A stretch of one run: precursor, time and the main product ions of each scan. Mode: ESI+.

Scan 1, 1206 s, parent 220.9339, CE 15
strong (>30%): 132.906 111.893
medium (5-30%): 152.920

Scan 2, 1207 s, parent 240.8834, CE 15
strong (>30%): 134.904 141.072 131.059 131.078 132.905 173.867 135.919 201.858 192.873 121.039 207.856 204.907 187.059 208.867

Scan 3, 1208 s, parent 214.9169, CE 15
strong (>30%): 176.916 155.481

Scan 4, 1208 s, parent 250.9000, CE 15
strong (>30%): 133.912 132.902 149.905 235.837 130.912 152.922 194.856 199.929 234.855 192.927 134.898 134.920 215.862 198.832

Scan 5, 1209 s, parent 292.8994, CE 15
strong (>30%): 194.089 218.882 197.041 139.976 171.898 222.849 213.845 129.876 190.852 129.883 132.905 245.267 247.222 114.945

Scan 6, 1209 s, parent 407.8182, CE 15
strong (>30%): 322.834 332.907 190.875 344.819 392.765 204.832 300.805 390.820 185.801 137.917 231.892 280.243 315.780 179.046

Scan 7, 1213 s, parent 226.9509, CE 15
strong (>30%): 132.900 105.071 189.953 128.912 127.055 119.084 182.932 209.911

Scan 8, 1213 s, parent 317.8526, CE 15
strong (>30%): 276.891 236.869 228.845 214.831 186.806 185.838 235.857 244.901 140.921 214.881 260.833 300.854 230.865 292.137

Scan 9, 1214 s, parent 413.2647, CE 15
strong (>30%): 327.811 265.805 396.783 283.815 208.809 328.816 361.778 265.812 370.074 374.198 242.867 318.858 261.777 230.843

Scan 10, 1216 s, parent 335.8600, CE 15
strong (>30%): 206.899 254.847 234.844 171.859 178.934 233.854 237.834 270.793 176.877 192.025 189.875 291.856 206.905 300.848

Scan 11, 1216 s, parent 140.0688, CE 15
strong (>30%): 103.885 102.017

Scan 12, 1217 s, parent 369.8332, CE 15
strong (>30%): 309.174 218.887 195.037 223.823 163.800 236.260 321.802 357.916 256.846 211.106 352.830 218.827 238.874 240.957

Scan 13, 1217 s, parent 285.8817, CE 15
strong (>30%): 209.873
medium (5-30%): 210.878 210.874 192.867 193.891 227.880 129.066 229.876 172.855 192.872 117.935 132.907 250.900 249.906

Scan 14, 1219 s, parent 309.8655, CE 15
strong (>30%): 209.873 250.901
medium (5-30%): 210.872 227.888
weak (<5%): 169.909 229.884 119.084 245.889 210.879 282.034 181.126 227.881 194.882 201.903

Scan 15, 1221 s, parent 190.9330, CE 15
strong (>30%): 130.907 135.043

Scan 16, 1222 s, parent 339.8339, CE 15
strong (>30%): 204.834 222.907 280.873 221.777 234.872 236.822 220.877 218.874 270.852 262.875 168.139 235.873 150.911 192.842

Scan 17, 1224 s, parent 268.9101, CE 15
strong (>30%): 210.877 132.905 192.873 171.859 235.047 193.020 199.929 151.052 176.961 212.874 217.877 230.895 187.241 197.031

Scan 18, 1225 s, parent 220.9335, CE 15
strong (>30%): 119.970 128.894 153.910 118.919 169.932 149.953 153.918
medium (5-30%): 133.908 131.037

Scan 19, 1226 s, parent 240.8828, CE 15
strong (>30%): 160.915 169.052 198.946 208.862 137.058 161.133 190.931 178.906
medium (5-30%): 231.833 156.866 133.911 184.886 140.909 134.904

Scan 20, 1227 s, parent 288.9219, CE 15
strong (>30%): 133.045 221.092 211.829 127.864 256.098 189.218 212.839 179.905 229.887 190.868 215.833 187.909 173.873 228.893

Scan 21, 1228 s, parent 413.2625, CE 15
strong (>30%): 357.792 260.766 380.937 311.352 287.775 213.036 258.936 286.793 327.810 373.191 309.796 263.811 304.763 329.801

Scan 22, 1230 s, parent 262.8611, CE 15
strong (>30%): 123.116 183.079 144.865 100.952 229.884 174.906 156.896 208.037 154.893 200.886 204.834 219.134 250.151 156.883

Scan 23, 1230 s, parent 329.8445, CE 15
strong (>30%): 225.045 240.875 193.824 210.879 287.845 175.882 269.908 244.887 248.823 305.857 166.007 266.833 241.847 227.894

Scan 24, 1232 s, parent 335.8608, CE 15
strong (>30%): 280.829 237.838 188.842 208.848 273.824 262.842 228.860 138.919 250.857 133.980 258.218 209.855 171.855 289.853

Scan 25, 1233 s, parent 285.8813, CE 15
strong (>30%): 209.871 212.870
medium (5-30%): 209.877 144.867 210.874 214.885 192.871 180.902 141.865 268.836 212.890 175.007 227.878 135.939

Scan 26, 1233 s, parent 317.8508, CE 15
strong (>30%): 212.844 268.907 265.827 204.832 254.871 278.839 192.863 227.880 144.933 216.836 261.863 212.864 212.870 195.840

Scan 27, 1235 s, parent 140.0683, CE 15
strong (>30%): 105.166 130.851 122.056

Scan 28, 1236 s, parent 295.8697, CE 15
strong (>30%): 255.876 209.874 171.856 194.876 189.870 268.967 248.812 190.887 251.157 201.890 214.913 217.864 211.866 174.880

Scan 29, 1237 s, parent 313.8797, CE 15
strong (>30%): 194.898 189.843 214.830 189.833 219.799 113.895 227.839 235.834 254.873 186.910 130.897 230.952 234.837 127.876

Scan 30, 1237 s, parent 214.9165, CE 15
strong (>30%): 156.902 160.087 140.958 115.054 177.954 158.926 169.062

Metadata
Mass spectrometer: Waters SYNAPT G2-S
